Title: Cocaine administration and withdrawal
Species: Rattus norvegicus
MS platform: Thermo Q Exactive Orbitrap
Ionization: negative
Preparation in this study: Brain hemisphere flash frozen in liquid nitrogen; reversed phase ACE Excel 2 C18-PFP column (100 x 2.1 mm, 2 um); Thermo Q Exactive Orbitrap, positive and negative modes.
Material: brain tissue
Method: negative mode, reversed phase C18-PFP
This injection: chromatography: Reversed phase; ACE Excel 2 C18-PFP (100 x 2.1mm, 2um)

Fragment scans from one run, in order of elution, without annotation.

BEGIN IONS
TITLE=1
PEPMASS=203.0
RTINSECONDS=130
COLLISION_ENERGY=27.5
116.0 28
142.0 11
159.0 100
186.0 11
END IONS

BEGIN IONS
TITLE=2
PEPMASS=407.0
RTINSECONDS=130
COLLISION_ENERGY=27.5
203.0 100
END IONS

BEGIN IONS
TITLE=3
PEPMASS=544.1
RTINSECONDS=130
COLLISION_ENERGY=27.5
203.0 100
END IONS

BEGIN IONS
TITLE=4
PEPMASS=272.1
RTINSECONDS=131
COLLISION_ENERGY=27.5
153.1 5
190.0 10
192.1 100
193.1 10
210.2 4
254.1 16
END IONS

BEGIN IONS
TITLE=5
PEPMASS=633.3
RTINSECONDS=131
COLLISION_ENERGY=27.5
429.1 100
430.1 30
END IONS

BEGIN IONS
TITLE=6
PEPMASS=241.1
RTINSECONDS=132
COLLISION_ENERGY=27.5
197.1 100
198.1 8
END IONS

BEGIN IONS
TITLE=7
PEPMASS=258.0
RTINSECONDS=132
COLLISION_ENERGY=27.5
178.0 100
179.2 12
194.1 3
END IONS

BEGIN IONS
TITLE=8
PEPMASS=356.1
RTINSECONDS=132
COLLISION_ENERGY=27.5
194.2 100
END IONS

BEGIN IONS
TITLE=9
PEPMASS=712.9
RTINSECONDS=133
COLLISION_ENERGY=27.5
354.1 7
355.1 9
356.1 100
549.2 3
615.3 4
694.2 4
END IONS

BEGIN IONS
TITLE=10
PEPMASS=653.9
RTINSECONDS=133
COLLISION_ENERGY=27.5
297.0 100
END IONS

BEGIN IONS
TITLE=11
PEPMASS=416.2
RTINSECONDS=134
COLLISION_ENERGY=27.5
372.2 4
373.3 10
397.3 3
398.3 20
399.1 100
400.2 3
END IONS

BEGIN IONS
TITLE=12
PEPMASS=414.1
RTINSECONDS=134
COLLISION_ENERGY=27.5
190.1 6
396.4 26
397.1 100
398.1 3
END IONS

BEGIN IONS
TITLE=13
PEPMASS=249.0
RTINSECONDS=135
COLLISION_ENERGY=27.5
113.0 4
130.9 100
173.9 9
205.0 4
END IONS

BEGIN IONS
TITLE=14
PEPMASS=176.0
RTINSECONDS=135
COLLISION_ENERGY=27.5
114.9 1
133.1 1
146.0 1
148.0 6
149.0 1
157.0 1
176.0 100
END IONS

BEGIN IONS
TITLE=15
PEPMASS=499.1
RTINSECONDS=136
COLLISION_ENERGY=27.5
249.1 100
END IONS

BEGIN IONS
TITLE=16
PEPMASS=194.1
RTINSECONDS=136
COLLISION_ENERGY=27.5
121.9 5
122.9 100
124.0 5
134.9 19
194.1 73
END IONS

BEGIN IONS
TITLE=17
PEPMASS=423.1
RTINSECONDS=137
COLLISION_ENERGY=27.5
217.0 100
218.2 10
261.1 7
379.1 35
380.2 4
END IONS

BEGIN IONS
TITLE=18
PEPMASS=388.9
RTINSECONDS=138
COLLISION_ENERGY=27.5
194.1 100
END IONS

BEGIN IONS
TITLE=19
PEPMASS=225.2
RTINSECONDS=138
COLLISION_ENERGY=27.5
81.0 20
83.0 100
125.1 9
143.0 19
144.3 4
181.1 8
207.1 54
208.1 11
209.1 6
END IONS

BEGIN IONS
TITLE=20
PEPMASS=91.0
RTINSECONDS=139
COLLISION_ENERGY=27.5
59.0 6
70.9 6
89.0 3
90.9 100
END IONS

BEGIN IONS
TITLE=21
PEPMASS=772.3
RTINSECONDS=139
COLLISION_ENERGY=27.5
281.2 16
293.1 24
373.2 16
413.1 19
450.3 22
478.5 20
481.1 17
519.3 27
531.2 22
534.7 40
547.3 22
549.3 25
550.4 39
592.8 35
621.0 78
622.1 22
630.3 21
643.0 17
648.2 19
651.1 25
652.6 18
672.9 59
674.2 24
682.5 18
696.0 25
711.5 23
713.3 36
714.3 19
724.4 34
727.4 48
728.3 40
738.8 17
749.0 17
753.2 98
754.3 100
755.0 67
END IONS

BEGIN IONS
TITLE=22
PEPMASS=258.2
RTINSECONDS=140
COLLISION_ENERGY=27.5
73.9 10
126.1 9
145.1 7
170.2 18
178.1 22
179.1 6
199.1 100
200.0 3
212.2 10
213.0 4
214.2 8
221.9 3
239.1 4
240.2 55
241.2 10
END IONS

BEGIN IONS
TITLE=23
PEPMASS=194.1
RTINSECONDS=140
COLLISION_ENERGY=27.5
122.9 100
124.1 7
135.1 19
194.0 63
END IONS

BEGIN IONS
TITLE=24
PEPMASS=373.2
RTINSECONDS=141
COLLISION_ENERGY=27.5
149.0 100
206.1 4
223.1 65
224.1 3
285.1 10
311.2 9
355.0 24
356.0 33
357.1 4
END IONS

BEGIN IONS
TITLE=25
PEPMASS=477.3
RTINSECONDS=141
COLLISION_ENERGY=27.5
377.1 100
378.2 16
END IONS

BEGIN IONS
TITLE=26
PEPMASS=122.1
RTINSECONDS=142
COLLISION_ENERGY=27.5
77.2 1
78.0 10
121.9 100
END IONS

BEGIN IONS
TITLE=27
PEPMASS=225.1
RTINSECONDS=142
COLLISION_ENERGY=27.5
80.9 16
83.0 100
84.1 6
125.1 7
143.1 23
181.0 3
192.0 4
207.1 69
208.1 4
209.1 3
END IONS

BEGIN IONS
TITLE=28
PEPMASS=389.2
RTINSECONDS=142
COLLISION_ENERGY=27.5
233.1 30
234.2 4
245.2 6
248.2 3
263.1 23
264.1 3
265.2 10
277.1 15
289.1 11
307.2 89
308.3 16
309.1 100
310.1 16
374.0 4
END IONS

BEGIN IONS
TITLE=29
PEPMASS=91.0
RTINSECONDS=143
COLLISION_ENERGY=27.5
59.0 8
71.0 8
88.9 4
90.9 100
END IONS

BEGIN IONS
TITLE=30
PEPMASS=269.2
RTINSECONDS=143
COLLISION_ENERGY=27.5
113.0 5
131.0 42
150.0 3
181.1 6
194.1 12
207.0 6
225.0 37
241.0 3
251.1 100
252.2 6
END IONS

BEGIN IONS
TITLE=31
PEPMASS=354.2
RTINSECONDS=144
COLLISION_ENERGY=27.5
192.0 100
END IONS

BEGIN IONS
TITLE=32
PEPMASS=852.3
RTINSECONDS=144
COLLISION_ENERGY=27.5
254.0 6
272.2 31
273.1 4
497.2 6
499.2 100
500.2 21
579.1 21
580.0 3
690.4 5
723.3 4
834.2 11
835.2 5
END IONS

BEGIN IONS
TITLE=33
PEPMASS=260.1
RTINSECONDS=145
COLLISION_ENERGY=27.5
131.0 100
132.0 5
END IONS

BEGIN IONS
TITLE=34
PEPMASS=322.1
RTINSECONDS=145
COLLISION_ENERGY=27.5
159.9 100
160.9 10
END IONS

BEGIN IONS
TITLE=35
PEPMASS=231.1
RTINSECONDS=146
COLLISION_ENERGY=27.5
73.9 79
155.9 100
187.1 5
END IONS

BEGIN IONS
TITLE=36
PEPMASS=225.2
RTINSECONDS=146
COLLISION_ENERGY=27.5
80.9 6
83.0 29
125.1 3
143.1 8
181.0 3
192.0 100
193.1 15
207.1 18
END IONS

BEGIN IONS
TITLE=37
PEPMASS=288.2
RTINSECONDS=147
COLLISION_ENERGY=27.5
131.1 90
132.0 4
162.0 4
213.0 81
214.1 16
229.1 6
243.0 5
244.2 100
245.2 25
259.2 4
269.1 8
270.1 17
END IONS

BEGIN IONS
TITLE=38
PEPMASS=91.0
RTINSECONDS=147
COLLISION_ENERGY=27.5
59.0 7
71.0 7
89.0 3
90.9 100
END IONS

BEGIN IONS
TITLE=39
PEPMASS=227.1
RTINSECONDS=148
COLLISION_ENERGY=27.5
73.9 86
82.0 5
83.0 23
84.1 16
98.0 100
99.0 3
99.9 9
115.0 6
116.0 72
126.0 9
141.9 40
143.2 10
144.1 8
152.0 4
165.3 6
166.9 3
182.4 6
183.1 19
194.9 3
208.1 22
209.1 23
227.2 10
END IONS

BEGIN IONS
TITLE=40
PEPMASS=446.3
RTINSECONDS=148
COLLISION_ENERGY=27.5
334.2 6
364.2 14
366.1 100
367.1 17
END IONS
